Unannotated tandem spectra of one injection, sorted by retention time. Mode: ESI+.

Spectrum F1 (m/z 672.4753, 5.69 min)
179.162 20,
262.140 20,
301.175 33,
317.210 22,
320.183 49,
321.181 30,
357.200 29,
377.230 34,
421.228 21,
506.322 100,
507.321 38,
508.319 21,
669.270 23,
669.466 24

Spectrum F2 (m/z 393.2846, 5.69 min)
111.123 6,
181.104 7,
211.128 9,
232.027 7,
254.185 9,
279.195 16,
280.190 10,
283.188 6,
309.163 10,
317.209 100,
318.208 14,
319.219 7,
373.151 7,
391.295 7

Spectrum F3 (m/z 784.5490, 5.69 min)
107.080 23,
317.208 57,
340.255 25,
364.290 27,
381.173 23,
403.255 32,
404.215 100,
485.339 74,
572.728 24,
645.362 33,
660.355 41,
661.362 42,
681.450 56,
722.329 23

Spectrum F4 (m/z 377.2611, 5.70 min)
119.084 27,
125.061 27,
161.085 30,
174.103 27,
234.157 28,
279.194 71,
291.163 28,
295.160 33,
301.178 43,
317.201 39,
319.200 34,
344.260 100,
375.222 30,
375.260 29

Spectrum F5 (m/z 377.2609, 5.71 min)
91.056 25,
121.065 30,
141.056 24,
143.143 24,
182.149 26,
279.193 100,
280.194 24,
301.181 31,
312.000 28,
313.176 24,
319.200 26,
337.208 32,
339.195 30,
344.265 35

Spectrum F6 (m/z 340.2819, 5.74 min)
96.988 16,
105.035 16,
203.144 17,
225.156 16,
226.082 100,
226.188 18,
227.089 19,
263.133 28,
296.177 15,
306.184 25,
313.162 37,
314.179 18,
333.171 15,
338.212 15

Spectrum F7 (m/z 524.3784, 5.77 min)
153.088 29,
163.114 25,
182.155 28,
214.146 51,
219.069 35,
220.201 23,
382.235 90,
383.233 67,
390.335 46,
400.717 42,
421.234 24,
506.326 80,
507.322 32,
522.413 100

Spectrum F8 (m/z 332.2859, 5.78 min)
60.996 9,
91.055 18,
95.086 8,
103.052 13,
121.065 100,
138.091 49,
139.094 12,
177.168 10,
206.122 17,
207.097 30,
271.152 9,
274.119 9,
275.191 9,
293.219 13

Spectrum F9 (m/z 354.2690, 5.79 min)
95.086 21,
137.089 21,
141.085 15,
159.092 28,
201.032 15,
240.046 19,
265.252 48,
271.162 17,
279.192 100,
297.109 16,
304.167 15,
305.209 20,
317.079 16,
331.181 16

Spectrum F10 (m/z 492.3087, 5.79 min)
159.080 17,
170.092 7,
192.108 8,
343.224 7,
362.187 7,
365.150 9,
378.448 7,
381.010 8,
414.771 7,
420.178 7,
424.103 7,
460.779 6,
489.325 10,
490.270 100

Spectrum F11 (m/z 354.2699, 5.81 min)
135.118 32,
159.094 48,
193.047 32,
232.225 32,
241.129 31,
244.266 31,
279.194 100,
286.140 29,
298.126 41,
298.176 31,
305.210 37,
320.236 31,
339.195 31,
351.176 29

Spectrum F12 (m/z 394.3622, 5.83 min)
88.106 19,
151.073 19,
172.004 20,
208.100 21,
226.153 18,
241.147 20,
272.129 19,
295.186 50,
298.120 18,
317.208 100,
319.221 35,
355.210 19,
364.727 20,
369.129 18

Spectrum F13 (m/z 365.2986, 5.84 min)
107.082 15,
146.077 17,
151.078 17,
194.087 15,
237.217 19,
301.172 16,
305.177 16,
305.244 32,
319.278 18,
323.931 18,
330.706 19,
347.258 100,
348.260 31,
363.252 39

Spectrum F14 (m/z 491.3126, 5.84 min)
178.167 45,
188.086 42,
217.936 40,
265.056 39,
272.112 40,
310.168 42,
315.139 39,
365.137 49,
381.199 41,
401.159 52,
419.206 43,
488.257 100,
489.261 42,
489.343 42

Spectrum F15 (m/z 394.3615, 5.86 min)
113.020 40,
253.174 24,
258.054 25,
279.198 28,
280.191 34,
284.147 29,
293.209 32,
295.184 61,
317.210 100,
318.210 43,
337.200 24,
346.226 24,
375.174 26,
379.280 49

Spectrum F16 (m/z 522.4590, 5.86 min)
182.150 69,
204.189 39,
214.145 45,
276.231 69,
294.240 52,
372.324 48,
373.328 42,
382.232 70,
390.338 100,
468.381 39,
488.402 48,
504.408 67,
505.409 98,
520.313 45

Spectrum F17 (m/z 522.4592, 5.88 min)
182.154 65,
276.230 50,
294.236 30,
371.139 30,
372.323 94,
382.231 44,
390.337 39,
391.340 32,
443.146 52,
444.150 33,
486.392 88,
487.399 44,
504.406 100,
506.317 55

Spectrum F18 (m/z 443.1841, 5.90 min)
399.156 100,
400.162 28,
401.164 5,
417.166 6

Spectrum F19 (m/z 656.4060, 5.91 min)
152.116 44,
174.101 42,
205.103 42,
216.138 49,
235.297 45,
291.127 60,
292.130 62,
339.255 47,
377.174 96,
388.207 71,
488.257 75,
579.361 47,
585.309 74,
586.315 100

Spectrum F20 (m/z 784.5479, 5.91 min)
250.141 12,
302.181 12,
317.230 10,
361.232 22,
403.089 11,
404.214 21,
535.299 13,
600.157 11,
660.353 13,
679.423 12,
682.465 10,
765.308 10,
782.467 100,
782.579 11

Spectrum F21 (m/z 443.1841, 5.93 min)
399.156 100,
399.218 4,
400.159 25,
401.159 6,
440.273 3,
441.261 6

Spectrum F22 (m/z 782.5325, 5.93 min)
182.929 24,
226.947 22,
234.187 24,
246.188 29,
361.234 100,
362.237 24,
390.989 23,
404.217 33,
443.143 34,
605.032 24,
632.390 24,
644.355 35,
740.477 24,
774.213 24

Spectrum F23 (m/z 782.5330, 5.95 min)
144.860 53,
171.118 48,
219.968 49,
265.066 57,
307.207 46,
327.253 45,
333.208 51,
375.110 52,
404.208 100,
480.268 46,
587.600 48,
674.375 59,
678.107 47,
728.401 46

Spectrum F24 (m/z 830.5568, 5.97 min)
137.098 38,
217.082 38,
393.232 42,
631.406 40,
643.396 51,
643.437 38,
657.422 43,
685.391 42,
694.055 37,
784.483 57,
797.480 43,
798.487 47,
813.473 43,
828.472 100

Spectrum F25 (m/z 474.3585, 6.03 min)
96.055 63,
162.137 61,
189.171 55,
203.181 71,
205.152 100,
223.080 65,
226.101 58,
330.855 59,
394.234 57,
409.340 78,
433.715 64,
441.194 65,
454.253 59,
455.314 69

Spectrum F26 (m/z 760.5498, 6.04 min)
121.101 50,
167.082 44,
195.126 45,
212.129 64,
228.156 71,
238.215 45,
325.215 100,
438.297 56,
474.308 65,
505.338 62,
514.341 50,
623.833 46,
732.486 55,
758.449 50

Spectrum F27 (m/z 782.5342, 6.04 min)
288.155 32,
289.165 21,
376.178 17,
404.212 100,
504.272 24,
644.359 18,
660.354 35,
661.352 28,
669.381 24,
679.443 40,
709.430 20,
725.452 26,
766.350 16,
780.184 16

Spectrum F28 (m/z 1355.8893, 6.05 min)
272.113 5,
412.258 4,
423.193 4,
580.217 5,
782.465 100,
782.593 4,
783.394 5,
783.470 73,
784.470 27,
785.468 6,
786.501 5,
1102.004 4,
1195.022 4,
1243.424 4

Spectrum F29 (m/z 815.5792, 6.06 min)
164.109 43,
164.969 26,
221.819 32,
339.199 26,
463.259 28,
472.283 27,
474.322 33,
489.034 28,
506.273 42,
649.057 28,
740.967 34,
782.459 32,
812.483 100,
813.477 55

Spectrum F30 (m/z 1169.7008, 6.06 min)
288.924 5,
339.122 6,
536.268 6,
594.891 6,
596.295 100,
597.297 54,
598.293 41,
598.385 5,
598.498 6,
599.296 12,
762.472 5,
829.548 5,
1056.685 5,
1111.039 5

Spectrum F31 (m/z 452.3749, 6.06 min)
124.086 10,
131.057 8,
144.065 15,
214.142 80,
215.145 14,
301.680 9,
359.173 9,
399.121 9,
405.711 9,
420.310 100,
421.313 44,
422.315 10,
436.176 9,
450.209 9

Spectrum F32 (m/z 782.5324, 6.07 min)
288.158 90,
301.182 45,
347.194 48,
361.236 50,
404.215 76,
422.236 49,
474.318 73,
504.274 46,
644.368 49,
645.368 45,
660.359 100,
679.441 57,
725.439 45,
726.447 79

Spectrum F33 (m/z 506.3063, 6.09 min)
149.128 44,
207.214 47,
239.097 53,
260.184 51,
277.124 44,
288.159 79,
375.190 47,
399.717 97,
400.214 54,
465.340 64,
469.325 65,
470.284 100,
503.306 50,
504.338 47

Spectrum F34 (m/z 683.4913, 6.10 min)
257.150 47,
263.064 21,
331.166 30,
377.247 22,
445.106 39,
448.104 39,
499.726 22,
501.173 22,
548.201 23,
603.184 100,
604.181 40,
605.170 22,
647.166 50,
649.172 34

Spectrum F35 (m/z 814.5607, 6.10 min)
115.956 28,
144.095 30,
189.089 30,
236.167 29,
327.155 29,
399.729 34,
404.215 79,
468.351 30,
475.323 28,
499.344 28,
541.212 29,
578.322 30,
811.447 29,
812.471 100

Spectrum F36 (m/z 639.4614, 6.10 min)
86.986 83,
193.055 78,
215.084 87,
226.948 83,
287.159 95,
307.155 75,
342.099 76,
343.142 100,
418.156 71,
433.210 79,
559.162 70,
600.333 68,
627.830 73,
637.317 76

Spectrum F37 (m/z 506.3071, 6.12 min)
137.137 11,
251.129 33,
269.141 17,
278.209 12,
287.152 28,
288.155 11,
399.718 19,
401.232 14,
402.251 13,
463.307 62,
470.285 100,
471.287 39,
481.317 35,
504.250 12

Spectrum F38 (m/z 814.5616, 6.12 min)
144.982 26,
223.172 26,
267.130 28,
281.147 29,
296.271 29,
404.218 38,
405.217 32,
506.250 49,
520.265 31,
738.475 33,
739.473 28,
783.481 52,
811.460 35,
812.470 100

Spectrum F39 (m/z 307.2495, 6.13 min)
156.096 49,
158.063 49,
167.039 49,
168.045 47,
184.050 45,
189.053 57,
214.125 47,
237.116 53,
251.079 54,
263.187 45,
287.214 58,
292.234 46,
305.173 64,
305.246 100

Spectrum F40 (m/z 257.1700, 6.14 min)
99.106 71,
101.940 83,
109.101 61,
113.841 61,
135.117 61,
151.112 61,
178.162 98,
189.166 92,
195.042 70,
207.169 75,
210.929 67,
224.202 100,
239.132 63,
251.997 66

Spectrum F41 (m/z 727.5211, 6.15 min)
149.096 37,
262.113 32,
263.161 42,
359.245 32,
369.221 31,
398.218 31,
430.270 32,
443.147 43,
446.244 43,
536.275 36,
553.338 33,
702.050 31,
723.414 42,
725.400 100

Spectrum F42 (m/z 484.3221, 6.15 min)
183.056 10,
189.164 14,
197.072 15,
208.175 13,
211.051 16,
224.200 100,
251.132 11,
256.228 36,
257.228 11,
270.143 12,
372.254 19,
373.246 14,
452.254 11,
454.295 11

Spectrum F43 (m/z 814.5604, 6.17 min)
97.029 8,
105.070 8,
313.164 7,
422.199 8,
453.266 10,
454.271 7,
461.090 8,
600.376 11,
738.472 11,
739.476 16,
757.462 9,
810.465 10,
811.463 9,
812.475 100

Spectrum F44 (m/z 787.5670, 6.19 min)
288.152 23,
404.211 88,
405.225 23,
405.271 23,
645.368 23,
660.355 79,
661.366 31,
683.468 25,
684.475 34,
729.468 33,
773.479 21,
783.469 100,
784.472 96,
785.473 56

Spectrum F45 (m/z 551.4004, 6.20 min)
175.147 55,
215.084 56,
274.952 56,
280.266 56,
347.160 60,
361.224 100,
368.166 58,
371.112 82,
400.708 77,
401.728 70,
426.884 63,
465.245 88,
523.250 73,
549.229 86

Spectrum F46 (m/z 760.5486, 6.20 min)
140.142 37,
184.131 32,
212.127 100,
214.141 25,
224.202 34,
238.213 100,
266.211 36,
283.201 73,
297.212 38,
311.193 62,
325.207 58,
326.210 26,
737.520 36,
758.463 42

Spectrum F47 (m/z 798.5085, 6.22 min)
172.137 21,
197.148 16,
307.152 16,
317.254 14,
371.223 15,
387.166 16,
418.230 19,
525.314 16,
614.608 15,
632.779 22,
644.238 15,
674.369 24,
700.416 25,
796.475 100

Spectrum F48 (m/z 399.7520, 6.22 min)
105.070 66,
159.115 84,
239.222 63,
248.092 63,
258.184 64,
266.158 64,
280.129 60,
285.111 100,
301.142 80,
319.246 65,
353.210 63,
362.196 60,
378.740 65,
397.291 75

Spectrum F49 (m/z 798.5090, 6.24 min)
123.040 14,
161.092 15,
249.141 14,
286.160 12,
293.231 16,
365.130 13,
421.191 13,
562.663 14,
676.337 18,
686.359 15,
721.450 18,
752.667 17,
795.293 14,
796.480 100

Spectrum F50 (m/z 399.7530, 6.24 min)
156.103 57,
249.090 60,
250.100 58,
267.103 76,
267.214 60,
285.108 59,
288.173 70,
310.150 59,
317.151 71,
321.240 78,
348.198 94,
376.193 63,
394.200 100,
398.132 92

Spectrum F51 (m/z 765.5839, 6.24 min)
184.130 16,
212.129 23,
215.147 15,
220.172 15,
238.216 57,
297.216 16,
325.210 19,
514.343 17,
734.499 16,
736.526 21,
761.490 100,
762.486 54,
763.489 31,
763.571 15

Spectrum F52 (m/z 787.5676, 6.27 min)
140.069 3,
404.216 3,
405.218 5,
406.217 5,
646.380 4,
680.443 6,
681.451 4,
727.453 3,
772.479 5,
782.469 5,
783.470 100,
784.474 74,
784.583 4,
785.475 22

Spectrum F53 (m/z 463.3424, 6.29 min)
157.102 69,
210.031 69,
219.062 63,
267.215 65,
327.182 100,
377.197 93,
377.441 65,
378.210 63,
380.190 63,
391.218 80,
399.101 61,
419.215 81,
430.221 63,
448.993 65

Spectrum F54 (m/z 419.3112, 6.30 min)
176.099 34,
203.082 29,
208.189 31,
218.953 30,
254.017 37,
262.709 36,
305.181 35,
324.684 35,
348.685 30,
375.156 30,
377.169 77,
403.153 100,
404.155 53,
410.268 31

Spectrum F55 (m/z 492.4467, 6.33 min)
182.154 77,
190.155 51,
313.172 53,
329.915 53,
354.315 56,
367.236 51,
372.324 100,
390.335 77,
449.188 73,
456.388 65,
457.310 70,
457.385 62,
474.394 78,
490.253 55

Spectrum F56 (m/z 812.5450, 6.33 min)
229.124 73,
281.157 89,
301.141 89,
301.176 71,
323.162 64,
379.163 66,
489.263 71,
496.303 74,
507.205 71,
537.207 69,
653.475 63,
700.218 70,
736.479 67,
782.470 100

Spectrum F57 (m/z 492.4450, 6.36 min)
182.155 53,
201.130 28,
276.232 33,
294.242 37,
372.322 51,
373.328 79,
380.338 30,
390.332 100,
408.271 27,
416.270 44,
456.379 55,
457.377 33,
474.390 48,
475.392 38

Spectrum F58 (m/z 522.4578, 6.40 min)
182.154 63,
307.999 42,
354.316 54,
372.328 79,
378.299 46,
390.337 100,
391.337 44,
468.371 53,
483.225 49,
486.389 82,
503.121 50,
504.405 51,
519.838 56,
520.337 44

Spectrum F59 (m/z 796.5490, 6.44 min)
163.111 39,
173.091 39,
196.047 40,
209.129 36,
249.122 34,
260.139 34,
278.132 42,
301.181 38,
321.226 39,
404.213 39,
674.374 100,
693.442 44,
739.464 42,
794.449 64

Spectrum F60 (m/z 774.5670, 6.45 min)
184.129 37,
194.116 47,
206.192 50,
212.127 100,
228.158 40,
297.220 54,
325.206 81,
326.214 41,
421.275 99,
438.292 52,
495.312 37,
536.616 37,
746.497 37,
772.495 40

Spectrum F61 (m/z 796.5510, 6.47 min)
302.172 30,
404.216 100,
405.215 27,
422.228 34,
617.353 27,
658.378 48,
674.372 94,
675.376 35,
683.398 41,
693.456 78,
694.460 31,
739.464 50

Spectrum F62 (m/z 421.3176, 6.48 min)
123.115 9,
149.023 7,
206.811 8,
244.119 10,
293.144 10,
297.142 9,
369.198 8,
370.728 8,
376.228 16,
383.686 8,
387.891 8,
388.672 9,
419.101 8,
419.274 100

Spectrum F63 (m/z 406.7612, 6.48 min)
136.112 49,
167.084 58,
167.113 54,
167.133 59,
214.142 52,
246.154 53,
267.099 52,
317.152 100,
335.196 50,
345.675 55,
364.167 60,
374.305 95,
378.711 65,
382.187 51

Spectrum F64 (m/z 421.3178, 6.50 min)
87.106 11,
147.115 11,
187.143 11,
275.821 12,
321.123 12,
339.154 14,
352.231 12,
371.664 13,
383.289 11,
399.729 11,
405.306 12,
417.241 12,
419.280 100,
419.749 18

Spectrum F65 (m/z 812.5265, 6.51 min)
212.150 16,
531.285 33,
690.342 40,
699.364 19,
736.469 17,
756.439 17,
764.455 38,
765.460 26,
766.328 17,
766.452 24,
782.477 25,
783.468 21,
794.520 15,
810.461 100

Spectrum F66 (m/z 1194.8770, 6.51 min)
796.482 100,
797.484 44,
798.483 12

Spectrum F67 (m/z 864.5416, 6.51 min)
203.136 9,
438.185 9,
455.234 9,
537.276 9,
569.323 9,
570.327 11,
722.424 10,
796.480 100,
796.833 10,
797.486 64,
798.495 19,
818.460 12,
819.467 11,
860.458 10

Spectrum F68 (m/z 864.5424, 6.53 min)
161.163 12,
198.055 8,
241.119 8,
325.215 8,
407.231 9,
492.306 8,
537.308 8,
711.456 10,
794.475 8,
796.483 100,
797.485 42,
798.486 23,
818.462 15,
862.438 8

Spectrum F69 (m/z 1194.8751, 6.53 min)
278.205 3,
343.164 3,
346.182 3,
527.387 3,
795.224 4,
796.482 100,
797.481 55,
798.490 12,
799.479 7,
1138.296 3

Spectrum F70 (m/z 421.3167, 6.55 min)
145.045 8,
178.088 8,
264.778 9,
319.222 8,
320.688 9,
325.125 7,
345.241 8,
359.253 7,
379.182 13,
381.713 7,
396.490 9,
418.208 7,
419.276 100,
419.342 8

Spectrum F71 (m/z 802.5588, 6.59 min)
181.157 8,
213.093 8,
226.975 13,
404.210 15,
405.220 11,
408.198 8,
419.289 8,
634.600 10,
657.760 8,
663.185 9,
676.385 11,
798.488 100,
799.492 69,
800.495 20

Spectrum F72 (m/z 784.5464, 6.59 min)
158.966 8,
189.100 8,
194.118 8,
226.955 19,
319.233 10,
404.219 10,
406.723 10,
421.231 9,
430.915 8,
439.161 9,
453.258 9,
657.137 9,
660.351 9,
782.467 100

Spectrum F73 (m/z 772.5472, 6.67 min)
212.126 100,
213.134 62,
228.159 62,
297.219 76,
309.213 67,
325.211 60,
404.213 61,
438.290 68,
513.328 54,
548.346 43,
669.454 59,
728.487 54,
746.505 49,
770.463 49

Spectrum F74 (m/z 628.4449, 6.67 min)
161.115 38,
182.125 28,
191.111 29,
233.093 27,
288.922 41,
293.145 41,
324.172 28,
368.211 33,
369.223 39,
422.862 29,
441.265 44,
566.358 39,
584.364 100,
585.372 64

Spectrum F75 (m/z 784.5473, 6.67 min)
154.067 24,
215.041 23,
270.006 22,
330.161 20,
404.215 32,
456.309 26,
480.766 28,
546.792 24,
674.346 31,
682.461 23,
693.280 22,
700.039 27,
746.378 26,
782.466 100

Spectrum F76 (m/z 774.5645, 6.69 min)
171.113 6,
184.133 6,
194.114 7,
212.127 6,
228.160 6,
234.186 12,
235.189 5,
297.216 10,
325.213 15,
404.216 6,
438.292 6,
513.328 6,
746.499 9,
772.481 100

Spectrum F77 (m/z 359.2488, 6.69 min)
155.034 76,
159.108 64,
177.168 76,
215.105 65,
249.185 65,
265.325 78,
266.230 78,
293.211 70,
297.033 70,
306.667 94,
309.104 67,
331.692 83,
339.188 78,
356.361 100

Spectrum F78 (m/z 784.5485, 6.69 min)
148.111 36,
179.109 34,
314.225 43,
390.199 70,
392.885 37,
404.216 54,
444.309 51,
531.290 36,
576.301 56,
582.378 35,
660.347 49,
674.373 49,
723.699 37,
782.471 100

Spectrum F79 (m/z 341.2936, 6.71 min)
77.061 76,
109.097 81,
121.097 100,
207.097 81,
208.037 78,
233.183 85,
293.204 76,
299.100 79,
301.148 85,
322.236 74,
330.666 85,
331.691 100,
339.154 95,
339.205 81

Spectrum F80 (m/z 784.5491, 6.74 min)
306.183 36,
325.210 41,
347.726 34,
349.210 64,
376.282 33,
390.201 34,
395.721 35,
398.747 56,
399.239 49,
404.211 100,
406.717 42,
467.267 36,
681.461 37,
774.513 48

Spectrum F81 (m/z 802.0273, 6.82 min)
797.485 16,
798.490 100,
799.491 28,
800.492 7

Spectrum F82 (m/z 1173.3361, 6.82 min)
406.725 24,
407.226 8,
774.497 9,
785.500 15,
785.985 10,
786.481 22,
787.987 8,
793.476 100,
793.981 55,
794.471 21,
794.977 9,
796.478 13,
797.476 14,
812.454 19

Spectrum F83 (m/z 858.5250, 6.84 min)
353.171 15,
371.185 9,
533.297 8,
563.310 57,
564.311 14,
569.332 7,
631.376 40,
632.368 9,
716.393 40,
717.390 21,
796.479 100,
812.446 21,
813.453 10,
818.474 9

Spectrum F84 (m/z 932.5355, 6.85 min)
173.094 8,
406.724 10,
459.203 6,
463.228 6,
577.251 7,
631.360 6,
634.830 7,
725.450 7,
796.480 100,
797.487 46,
798.478 14,
880.420 6,
886.381 7,
930.409 10

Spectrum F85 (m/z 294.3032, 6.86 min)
105.068 56,
107.085 54,
121.101 69,
124.122 58,
125.128 58,
139.144 53,
158.961 57,
182.154 72,
189.165 100,
189.188 53,
232.228 53,
263.853 81,
291.188 59,
292.183 60

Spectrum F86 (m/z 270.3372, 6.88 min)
118.915 15,
135.113 14,
158.119 14,
163.127 13,
177.162 13,
177.189 13,
197.924 13,
208.124 19,
223.027 15,
223.851 14,
237.129 18,
251.023 13,
251.067 19,
268.263 100

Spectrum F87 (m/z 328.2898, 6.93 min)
119.085 11,
129.069 12,
145.114 13,
167.082 10,
184.169 11,
207.178 11,
251.130 9,
273.184 10,
285.287 10,
290.246 11,
294.279 100,
295.279 29,
296.290 14,
326.305 10

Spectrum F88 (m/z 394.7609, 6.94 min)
121.066 53,
156.051 45,
210.118 45,
267.101 43,
296.183 51,
297.218 46,
328.207 46,
335.164 75,
338.188 78,
341.710 50,
350.237 46,
366.219 61,
384.767 56,
393.213 100

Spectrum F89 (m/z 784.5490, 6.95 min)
290.173 25,
404.215 100,
405.216 28,
406.726 25,
423.232 17,
504.276 16,
603.337 19,
660.351 44,
661.359 24,
681.456 67,
682.457 23,
727.462 30,
728.466 18,
782.473 20

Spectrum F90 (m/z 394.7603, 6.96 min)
165.084 50,
198.077 50,
210.183 80,
222.182 50,
249.090 57,
284.161 51,
335.160 68,
338.250 50,
343.216 61,
354.663 50,
370.236 51,
373.247 57,
392.745 100,
393.232 84

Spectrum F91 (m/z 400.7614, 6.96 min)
94.077 25,
144.080 20,
151.100 20,
166.120 29,
222.187 21,
328.204 20,
335.172 23,
349.197 20,
350.212 23,
353.172 30,
376.180 32,
381.163 23,
398.739 100,
399.234 62

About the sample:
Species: Cyanobacteria
Mass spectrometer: maXis
Preparation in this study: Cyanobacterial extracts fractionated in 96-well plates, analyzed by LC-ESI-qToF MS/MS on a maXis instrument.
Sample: method: LC-ESI-qToF MS/MS, maXis
Title: Cyanobacteria
Repository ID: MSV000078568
